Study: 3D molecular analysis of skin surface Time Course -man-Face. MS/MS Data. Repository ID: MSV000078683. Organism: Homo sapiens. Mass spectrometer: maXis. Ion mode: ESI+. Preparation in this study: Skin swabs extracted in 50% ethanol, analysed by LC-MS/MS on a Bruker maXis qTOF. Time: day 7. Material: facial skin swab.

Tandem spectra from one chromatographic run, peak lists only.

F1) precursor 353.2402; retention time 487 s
strong (>30%): 353.2411
medium (5-30%): 80.0365 127.9506 133.1077 138.1606 147.0777 171.0923 263.0637 287.0354 292.2721 305.2651 309.2912 313.2874 314.2957 315.2102 316.1509 331.3063 331.3199 332.2834 337.1630 349.2678 351.2809
weak (<5%): 76.0611 124.8938 225.1427 282.0331 330.3672 350.4293

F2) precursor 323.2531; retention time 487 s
strong (>30%): 321.2417 323.2548
medium (5-30%): 205.9466 208.2236 215.0742 265.2407 307.1493 308.1442 321.2103
weak (<5%): 301.9774

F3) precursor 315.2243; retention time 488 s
strong (>30%): 135.0482 137.1262 149.0612 149.1317 170.2005 192.2439 218.1911 235.7928 237.2345 248.9104 269.1774 271.2625 272.2671 277.2106 309.9671
medium (5-30%): 273.0575

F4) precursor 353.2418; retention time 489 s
strong (>30%): 353.2435
medium (5-30%): 76.0229 179.1407 218.7648 248.9545 285.1873 285.2780 295.2865 297.9033 307.1180 313.2910 314.2888 315.2302 331.2982 332.3068 333.1224 333.2532 347.0954 348.6842
weak (<5%): 265.2603 333.8675 339.8400

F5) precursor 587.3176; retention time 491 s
strong (>30%): 587.3173
medium (5-30%): 134.0831 142.9370 177.0556 196.0627 234.1241 239.0877 242.1059 253.1581 265.1047 283.1741 284.1730 343.3123 375.2880 419.3289 452.1899 467.3663 468.3732 484.3887 503.8542 507.3047 507.3934 508.4080 539.6598 566.6865 568.0234 568.7067 585.3718

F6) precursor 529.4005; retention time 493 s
strong (>30%): 529.4036
medium (5-30%): 145.8879 189.1302 235.1151 247.1179 297.7386 362.9162 367.3735 397.0769 397.2396 425.8870 454.3473 463.2015 463.2357 465.2189 469.3558 480.7254 481.8694 495.3263 508.1080 511.8115 515.4471 526.3124 527.4052 527.4773 527.8981
weak (<5%): 299.2000 458.2800

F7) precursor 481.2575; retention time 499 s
strong (>30%): 214.1588 481.2598
medium (5-30%): 117.0965 123.0435 173.1605 241.1099 275.9365 344.8632 347.1104 347.2698 429.2779 430.2888 430.7885 439.3362 443.8113 445.2716 457.3045 465.2296 477.3056 477.5013 479.2774 479.3383 479.3615 479.4343
weak (<5%): 283.1106

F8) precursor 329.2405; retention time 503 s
strong (>30%): 329.2429
medium (5-30%): 123.1162 124.0055 216.1378 239.2373 243.8493 244.9819 263.1313 263.1669 286.2850 286.3073 309.7357 327.2236
weak (<5%): 162.1371

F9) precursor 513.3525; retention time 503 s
strong (>30%): 123.1073 153.0508 211.0938 226.9499 248.0976 265.1368 346.8243 355.3869 397.2665 412.7791 488.8665 513.3533
medium (5-30%): 123.0455 212.0955 260.0828 297.2186 299.2304 311.2262 321.2030 339.2363 346.2426 371.2550 398.2310 449.3583 455.3116 456.1384 494.4625 495.4632

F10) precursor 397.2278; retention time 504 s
strong (>30%): 309.2563 329.2383 330.2415
medium (5-30%): 193.9947 226.9471 271.1501 292.8134 306.8947 313.7561 326.2776 326.6804 329.6983 337.2106 338.3445 394.2989 395.2066 395.3101

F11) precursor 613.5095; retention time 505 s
strong (>30%): 329.2401 330.2445
medium (5-30%): 206.2095 250.8169 273.9627 285.0090 311.2159 328.2291 331.1708 345.2104 349.2753 350.3399 366.7972 380.2444 393.3176 394.9337 465.2163 477.1748 481.1903 503.4254 545.1246 576.3596 610.3661 610.6218 611.2966 611.3746 611.4435 611.6059

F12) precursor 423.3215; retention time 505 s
strong (>30%): 423.3224
medium (5-30%): 99.9584 121.1019 156.9539 160.9689 181.0455 195.1028 225.0088 227.2085 293.8844 343.1987 357.1310 359.2027 379.3802 383.2239 385.1667 395.2273 403.2404 417.2079 418.8967 421.1687 421.3026 421.3566

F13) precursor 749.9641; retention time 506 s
strong (>30%): 749.9672
medium (5-30%): 174.0077 226.9443 264.1307 270.7870 275.0879 294.9500 330.2450 379.2678 392.2928 395.2629 528.3147 545.1583 573.1401 622.3151 636.5057 678.8808 698.6930 712.9059 737.1770 737.2148 746.4357 746.9687 747.4763 747.5454 747.9792 748.0182

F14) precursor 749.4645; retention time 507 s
strong (>30%): 749.4619
medium (5-30%): 225.1639 227.1903 229.2198 250.1935 275.1305 307.1567 315.0835 331.1640 377.0729 386.1357 408.2957 423.2581 431.9379 443.3965 498.8947 595.5151 610.2292 621.4112 679.5649 680.0891 714.9847 738.4793 738.9782 746.5602 747.4915 747.5322 747.9615

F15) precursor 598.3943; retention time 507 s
strong (>30%): 598.3951
medium (5-30%): 226.9580 263.1222 283.2481 299.2654 325.2327 355.2525 427.3628 435.1746 449.8825 464.3073 466.2134 534.4668 563.2904 567.3791 574.6796 575.0280 575.1616 578.5604 583.4058 587.4171 588.4016 594.9324 595.2499 595.3646 595.9160 595.9912 596.5959

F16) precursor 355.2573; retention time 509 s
strong (>30%): 113.9265 313.2862 331.3078 353.2670 355.2584
medium (5-30%): 92.8865 96.9977 99.0609 200.1669 215.2175 252.2851 294.2801 315.2849 326.0372 332.3203 339.3268

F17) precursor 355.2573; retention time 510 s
strong (>30%): 355.2577
medium (5-30%): 153.0855 216.9201 242.1061 252.2344 296.2807 297.1275 312.3090 313.2962 314.2960 315.3059 331.3005 337.3424 351.2572 352.8032 353.2727 353.3088

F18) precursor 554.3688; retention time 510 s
strong (>30%): 524.3565 554.3656
medium (5-30%): 219.0653 221.1499 226.9592 312.2950 408.1868 430.2557 491.2421 517.4324 518.6827 519.6849 524.7015 524.8575 525.3765 543.3931 543.8386 544.3678 546.1525 550.8324 551.3929 551.7904 552.3275 552.4030

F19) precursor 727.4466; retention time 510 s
strong (>30%): 702.4428 725.4759 727.4473
medium (5-30%): 178.0742 323.3473 325.8574 335.0943 357.2697 360.3158 404.9242 498.9166 519.3991 524.8383 525.3491 592.8028 595.6993 661.4086 661.4854 683.4146 685.2722 693.4672 705.4581 724.9333 725.5551 725.6945

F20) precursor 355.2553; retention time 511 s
strong (>30%): 96.0317 169.0522 218.0384 218.9150 267.2707 278.7273 295.2812 309.2740 327.2924 331.2998

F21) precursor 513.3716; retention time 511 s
strong (>30%): 510.3404 510.8469 511.3511
medium (5-30%): 153.0928 167.0655 214.1442 226.9502 248.0854 271.1953 271.2141 272.7125 289.2620 297.2145 308.8925 311.2442 373.2639 377.3008 381.1300 444.8559 446.8899 447.9129 508.5025 511.0999 511.3091 511.4330 511.8512

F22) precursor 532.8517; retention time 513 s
strong (>30%): 100.0618 119.0842 119.1385 144.0809 162.1653 226.9473 255.2241 329.2470 358.3088 362.9350 365.0576 424.2618 431.9088 465.2167 467.2925 468.8168 512.0184 522.4928 530.3325 530.4393
medium (5-30%): 116.9286 183.8924 423.2253

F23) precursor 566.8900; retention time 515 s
strong (>30%): 158.9621 226.9515 294.9361 430.9067
medium (5-30%): 95.0704 263.2314 280.2607 355.7733 362.9289 363.9283 364.9276 409.2282 431.9079 470.8434 496.3228 497.4497 498.2802 498.9145 499.8987 502.4384 528.2718 547.2544 549.5429 560.8589 563.4827 564.3287 564.3713 564.4564

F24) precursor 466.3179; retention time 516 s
strong (>30%): 220.2036 466.3227
medium (5-30%): 138.1653 177.1085 330.7145 339.1906 400.1797 412.9087 427.2674 429.4630 437.3480 462.2716 463.3506 464.2336 464.2894

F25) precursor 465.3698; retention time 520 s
strong (>30%): 463.3385 465.3728
medium (5-30%): 140.0788 149.1368 226.9564 255.2337 294.9497 397.3070 432.8526 459.2818 462.3152 463.3689
weak (<5%): 344.2205

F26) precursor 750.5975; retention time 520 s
strong (>30%): 259.1693 281.0416 291.2153 320.8577 323.9203 411.2529 413.2644 414.2706 424.0242 455.3065 563.3329 679.4819 703.4879 704.0530 707.4105 713.0063 719.4354 747.4849 748.8296
medium (5-30%): 226.9548 253.2661 361.2384 400.1645 415.2665 594.3403 601.4114 668.6871 714.5058

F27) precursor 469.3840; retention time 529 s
strong (>30%): 469.3848
medium (5-30%): 269.2096 353.8011 361.4303 421.2937 427.2904 446.0309 449.4169 466.3690 466.8267 467.2353 467.2913 467.3865 467.8593
weak (<5%): 309.7774 359.8277

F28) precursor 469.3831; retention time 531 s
strong (>30%): 469.3825
medium (5-30%): 171.0296 250.2528 268.1267 367.3193 425.3029 466.8400
weak (<5%): 200.9557 202.1255 203.9007 213.1141 279.9743 331.0872 338.9302 345.8650 373.4594 388.7950 428.2881 450.4263 452.3629 458.2363 466.3800 467.0765 467.3519 467.8167

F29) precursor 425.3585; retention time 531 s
strong (>30%): 425.3574
medium (5-30%): 158.1801 202.1170 207.1277 213.8120 216.1787 223.2114 292.9153 355.1767 357.1525 360.3152 369.3208 385.3101 386.2444 406.1420 419.8654 422.2505 423.1950 423.3168

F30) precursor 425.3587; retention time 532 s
strong (>30%): 425.3586
medium (5-30%): 95.0898 263.1312 331.0473 356.1788 360.6514 400.3825 407.3782 423.2716 423.3226

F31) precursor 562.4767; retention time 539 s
strong (>30%): 135.0511 173.0878 226.9570 245.2324 294.9266 330.2456 338.3643 357.2784 362.9352 385.1011 395.3547 409.2626 429.2959 430.9213 469.2667 493.2574 529.3685 544.6159 545.4430 548.5385 559.4973 560.1316 560.3140 560.3577 560.4708 560.5073 560.6959 560.8667

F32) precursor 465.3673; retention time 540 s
strong (>30%): 465.3716
medium (5-30%): 226.9584 325.2874 463.3504
weak (<5%): 123.9441 147.0638 153.9466 158.9654 227.9599 328.0249 342.7018 348.2508 352.0010 362.9341 363.9606 371.3334 383.2947 387.8869 388.4437 397.2088 401.2851 427.8660 429.2380 438.2619 454.4078 455.6560 459.8505 463.2327

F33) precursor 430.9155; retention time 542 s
strong (>30%): 226.9507
medium (5-30%): 90.9763 150.1205 158.9666 160.9688 161.0168 169.0059 226.8816 226.9925 227.9456 284.3246 286.9854 294.9416 362.9175 428.2358 428.2893 429.3217
weak (<5%): 227.0525

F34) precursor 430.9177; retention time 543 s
strong (>30%): 226.9499
medium (5-30%): 108.9182 158.9649 168.2047 226.2614 227.9531 252.8768 285.8536 293.1717 294.9493 296.9872 319.0352 320.8651 362.9316 367.1564 396.1774 428.2234 428.7508 429.3223
weak (<5%): 132.1041 229.0512 407.3594

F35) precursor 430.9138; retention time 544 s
strong (>30%): 226.9499
medium (5-30%): 87.0814 130.1528 158.9629 178.9915 226.9050 294.9287 295.0791 311.3001 320.8715 361.3324 362.9242 363.9325 364.1831 405.7933 428.3136 429.1537 429.3434

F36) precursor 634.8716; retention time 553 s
strong (>30%): 158.9622 226.9520 362.9237 430.9089 432.9179 498.8948
medium (5-30%): 161.0869 227.9535 294.9385 427.1474 431.0642 431.9199 435.1731 441.6784 492.0925 563.4965 566.8857 568.7861 598.3822 598.6598 604.3514 608.7335 614.0534 614.3790 631.5437 632.5024 632.7126 633.0532

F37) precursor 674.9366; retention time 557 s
strong (>30%): 640.4376 640.9367 641.9270 673.4187
medium (5-30%): 174.9326 226.9468 271.1644 364.7034 370.7527 400.9483 405.9414 448.3083 468.8892 472.9232 542.7939 629.3136 639.9178 641.4348 642.5891 642.9687 643.3915 650.3773 663.5540 671.9630 672.2623 672.4119 672.4842 673.1037

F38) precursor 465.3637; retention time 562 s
strong (>30%): 129.1583 226.9523 243.2196 267.1443 463.3134
medium (5-30%): 144.1002 289.7672 382.7255 395.2037 398.0536 455.2859

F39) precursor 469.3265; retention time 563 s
strong (>30%): 356.1844 400.8625 438.7745 466.2704 466.3736 467.3799
medium (5-30%): 437.8328 467.5133

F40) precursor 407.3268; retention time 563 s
strong (>30%): 266.1826 407.3297
medium (5-30%): 249.1721 251.1805 273.1441 339.1811 361.3112 400.2531 401.7318 404.2169 405.1867 405.2579 405.4984 405.7469

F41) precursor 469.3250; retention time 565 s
strong (>30%): 310.9390 312.3057 330.9178 331.1894 429.3483 437.1781 451.1541 459.1240 466.3668 466.5272 467.3615 467.5356
medium (5-30%): 222.7661 462.2810 466.3252 467.0991

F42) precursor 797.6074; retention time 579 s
strong (>30%): 132.1021 136.1062 158.9615 226.9590 254.8053 362.9160 471.3167 529.3135 662.7833 685.4451 686.4326 747.5033 795.6579 797.6124
medium (5-30%): 238.1837 450.4158 458.4772 587.5876 629.9260 670.4554 713.3378 745.8228 771.8371 774.2166 793.5975 794.5363 795.7352 795.8204

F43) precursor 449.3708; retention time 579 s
strong (>30%): 184.8172 189.9857 226.9600 243.9406 334.1270 394.8601 446.2759 449.3679
medium (5-30%): 128.9505 222.1374 258.8882 261.8492 316.9879 371.1532 379.1135 447.0135 447.3249

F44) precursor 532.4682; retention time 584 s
strong (>30%): 226.9541 530.3504 530.4073 532.4714
medium (5-30%): 141.1671 158.9615 263.1776 375.2014 393.1096 394.8914 396.0986 430.8928 457.2375 458.1060 525.3184 529.3450 529.3953 529.4389 529.4961 530.3070 530.4675
weak (<5%): 498.9133

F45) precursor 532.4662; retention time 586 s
strong (>30%): 226.9493 532.4700
medium (5-30%): 109.1012 141.0110 158.9652 159.9680 188.8569 216.7682 278.2862 292.9437 362.9206 399.3335 420.1363 430.8886 430.9713 431.8973 444.9912 476.3288 487.3030 512.7403 529.3907 529.4271 529.4824 529.5602 530.4869 530.8939
weak (<5%): 422.8659

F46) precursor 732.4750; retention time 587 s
strong (>30%): 698.4820 698.9855 699.4891
medium (5-30%): 158.9607 216.9169 252.8743 362.9253 415.2657 430.9115 433.3239 498.8973 549.3286 566.8993 591.7993 594.3876 646.4698 663.5720 697.4647 699.9852 700.5073 708.4841 720.4594 729.0054 729.1828 729.3064 729.5207 730.1451 730.6374

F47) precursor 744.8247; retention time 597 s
strong (>30%): 132.9949 204.9533 226.9530 242.1084 404.9149 413.1707 415.7924 430.9235 498.9550 711.8243 742.8640
medium (5-30%): 242.9236 294.9383 302.3019 362.9324 374.8140 429.2435 438.7884 535.2657 539.4087 566.8888 607.9232 644.3652 652.8505 700.8063 720.8535 742.5873 742.6253
